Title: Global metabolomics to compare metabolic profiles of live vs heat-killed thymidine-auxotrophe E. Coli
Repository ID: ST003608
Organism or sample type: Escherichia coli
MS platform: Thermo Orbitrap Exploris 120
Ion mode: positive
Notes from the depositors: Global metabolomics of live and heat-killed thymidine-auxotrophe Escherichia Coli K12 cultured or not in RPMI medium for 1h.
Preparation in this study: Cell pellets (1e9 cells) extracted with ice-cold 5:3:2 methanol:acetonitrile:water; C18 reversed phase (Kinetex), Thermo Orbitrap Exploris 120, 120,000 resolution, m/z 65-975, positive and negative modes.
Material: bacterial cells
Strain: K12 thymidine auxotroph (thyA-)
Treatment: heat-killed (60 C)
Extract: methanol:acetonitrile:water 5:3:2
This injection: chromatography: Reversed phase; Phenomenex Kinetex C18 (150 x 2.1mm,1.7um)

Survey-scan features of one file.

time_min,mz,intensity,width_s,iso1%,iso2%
1.85,181.159,4.1e4,7,-,-
1.85,139.018,3.9e4,4,-,-
1.86,291.195,1.1e5,2,-,-
1.86,116.524,1.1e5,7,-,-
1.86,188.201,9.4e4,2,-,-
1.86,291.120,8.8e4,2,-,-
1.86,202.126,6.2e4,3,-,-
1.86,423.295,6.1e4,2,-,-
1.86,109.524,6.0e4,5,-,-
1.86,339.141,5.0e4,2,-,-
1.86,209.201,4.2e4,4,-,-
1.86,267.156,3.7e4,3,-,-
1.86,243.195,3.5e4,6,-,-
1.86,139.963,3.5e4,4,-,-
1.86,114.074,6.3e5,7,-,-
1.86,246.243,3.2e5,2,18,-
1.86,239.162,2.2e5,3,-,-
1.86,350.303,9.1e4,6,-,-
1.86,187.133,8.3e4,2,-,-
1.86,309.206,7.7e4,4,-,-
1.86,289.105,4.3e4,3,-,-
1.86,269.138,4.2e4,3,-,-
1.86,184.115,4.1e4,3,-,-
1.86,183.102,3.9e4,9,-,-
1.87,110.522,7.3e5,10,-,-
1.87,199.169,4.1e5,3,13,-
1.87,174.953,1.1e5,9,-,-
1.87,324.149,6.0e4,2,-,-
1.87,128.107,5.5e4,5,-,-
1.87,297.055,5.1e4,2,-,-
1.87,252.973,4.5e4,10,-,-
1.87,299.053,3.6e4,1,-,-
1.87,109.023,5.2e5,11,-,-
1.87,111.522,4.1e5,15,-,-
1.87,345.227,2.9e5,3,21,-
1.87,90.009,2.2e5,5,-,-
1.87,186.981,1.6e5,14,-,-
1.87,183.988,8.0e4,5,-,-
1.87,207.186,5.8e4,6,-,-
1.87,91.006,4.6e4,8,-,-
